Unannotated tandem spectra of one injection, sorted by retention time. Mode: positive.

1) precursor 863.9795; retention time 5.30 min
[
120.0793	48
129.1023	56
143.1179	83
157.1309	29
171.1120	52
180.0995	34
244.1303	42
267.1250	31
300.1552	91
301.1518	33
303.1704	40
316.1112	30
337.1483	40
345.2117	100
357.1782	66
399.2168	35
437.1744	29
441.3659	31
442.2734	31
447.1503	36
451.1635	36
452.2500	31
470.2616	96
475.2240	33
581.3348	31
591.3192	35
800.4088	33
863.9780	87
]

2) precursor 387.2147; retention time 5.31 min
[
106.0639	14
110.0593	24
124.0750	100
125.0819	43
125.1061	15
126.0904	51
136.0752	17
164.0702	15
166.0853	24
167.0894	13
188.0995	30
224.1087	23
254.1210	28
283.1417	14
289.1199	15
295.1407	13
304.1200	13
309.1583	14
324.6726	45
325.1546	14
343.1646	38
344.1680	20
355.1603	14
365.1484	23
377.1467	13
380.1599	27
381.1596	15
382.1512	28
]

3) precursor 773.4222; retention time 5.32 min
[
125.1078	11
126.0919	4
153.1020	10
154.1064	4
180.1019	5
343.1623	7
344.1710	5
437.1692	5
452.1833	6
454.1957	5
455.2060	6
456.2104	14
457.2103	6
468.2499	13
507.2518	6
508.2445	6
523.2531	5
524.2578	4
525.2676	13
526.2757	4
577.2636	10
630.3284	4
631.3131	7
632.3153	4
648.3380	28
649.3419	17
756.3943	6
773.4217	100
]

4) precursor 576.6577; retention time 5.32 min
[
120.0805	17
129.1006	36
136.0752	18
143.1175	100
157.1315	24
159.0775	21
163.0383	15
166.0824	16
171.1117	18
180.1006	39
185.1258	15
187.0708	16
199.1038	15
201.1221	25
227.1151	15
227.1764	17
229.1169	50
229.1566	24
244.1291	20
248.1611	20
260.0865	18
272.1655	15
300.1579	50
345.2127	30
355.1640	15
426.2213	15
544.3452	14
574.2148	21
]

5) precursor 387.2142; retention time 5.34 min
[
106.0635	12
110.0595	29
120.0771	13
124.0744	100
125.0816	29
126.0894	33
138.0935	18
164.0687	19
166.0860	20
180.1007	21
188.0984	23
203.1103	12
218.1119	13
224.1122	29
254.1186	34
262.1057	14
263.1184	14
289.1178	13
309.1583	12
315.6674	13
321.1428	14
324.6729	24
325.1570	20
326.0753	16
337.1498	19
341.1473	16
343.1645	26
380.1561	15
]

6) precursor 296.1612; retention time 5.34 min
[
96.0801	16
106.0649	16
110.0598	84
120.0802	9
124.0753	88
125.0827	40
136.0748	59
164.0696	67
180.1008	32
197.1050	8
210.1158	10
211.1213	71
212.1270	26
213.1317	10
224.1295	14
225.1379	36
226.1445	13
239.1543	11
265.1306	9
269.1271	21
270.1341	26
271.1424	27
272.1474	8
282.1358	8
283.1432	30
284.1528	10
285.1583	100
286.1615	17
]

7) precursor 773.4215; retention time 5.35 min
[
110.0689	11
120.0786	13
125.1086	10
153.0991	27
169.0988	8
215.1400	11
245.1191	9
278.1404	9
303.1684	15
343.1632	19
437.1696	10
454.1964	9
455.1996	10
456.2090	15
457.2321	12
468.2536	14
475.2395	9
524.1851	12
525.2685	14
578.2620	10
580.2857	14
591.3203	12
631.3064	14
632.3196	9
648.3350	34
649.3392	11
755.2845	9
773.4198	100
]

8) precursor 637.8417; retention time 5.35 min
[
120.0804	35
129.1014	11
132.0989	11
180.0989	21
183.1453	10
185.1645	24
186.0869	10
201.1219	15
203.1095	10
213.1599	12
226.1180	17
228.1307	11
229.1534	100
230.1570	15
287.2099	10
333.1535	27
334.1499	12
343.1305	10
343.1630	21
344.1692	14
345.1439	71
348.1878	10
352.1685	10
355.1604	42
406.2928	12
502.2272	12
517.3113	13
520.2376	10
]

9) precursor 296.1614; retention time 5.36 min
[
96.0791	7
106.0642	11
110.0593	61
124.0752	100
125.0824	46
126.0888	8
136.0752	62
137.0776	10
164.0697	58
165.0749	10
180.1012	12
197.1060	8
210.1131	10
211.1226	72
212.1292	28
224.1291	10
225.1375	50
226.1436	15
239.1542	19
265.1320	15
269.1281	21
270.1352	22
271.1417	25
282.1354	9
283.1427	29
284.1465	11
285.1590	88
286.1619	20
]

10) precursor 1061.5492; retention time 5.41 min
[
129.0546	10
141.0174	27
147.0651	11
159.0293	8
177.1646	7
193.1598	7
201.1640	9
203.1784	10
205.1570	7
219.1725	11
225.0757	7
233.1891	7
273.0579	7
279.1045	14
381.3152	12
403.3353	9
421.3458	84
422.3490	30
423.3572	13
439.3553	100
440.3579	40
441.3618	8
457.3652	43
458.3677	11
571.3964	9
597.3768	11
598.3797	8
615.3881	9
]

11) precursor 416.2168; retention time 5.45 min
[
108.0815	24
111.0254	23
124.0743	77
125.0778	28
136.0747	24
138.0906	26
156.0776	26
159.1155	23
162.0917	29
166.0856	75
180.1011	87
186.0901	24
194.0999	51
201.1058	27
209.1024	25
211.1420	27
250.1070	30
250.1458	30
254.1169	26
260.1198	43
274.1069	27
289.1236	34
290.1049	75
292.1140	100
293.1239	31
294.1353	73
322.1602	44
343.1679	45
]

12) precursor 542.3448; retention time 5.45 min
[
116.0688	16
121.1000	15
124.0774	14
129.1016	17
133.0633	15
149.0599	15
159.0925	15
159.1146	14
166.0872	16
175.0721	27
180.0999	20
182.1156	23
196.0628	14
227.1263	16
245.1504	25
301.1568	15
301.2164	20
343.1654	16
353.2422	26
387.2122	14
395.2938	21
489.2987	22
490.3056	17
506.3231	42
507.3188	16
524.3340	35
525.3361	18
542.3464	100
]

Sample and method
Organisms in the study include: Homo sapiens, Rattus norvegicus
Instrument: maXis
Preparation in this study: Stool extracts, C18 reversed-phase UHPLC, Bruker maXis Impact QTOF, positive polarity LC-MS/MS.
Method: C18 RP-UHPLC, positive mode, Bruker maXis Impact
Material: stool
Project: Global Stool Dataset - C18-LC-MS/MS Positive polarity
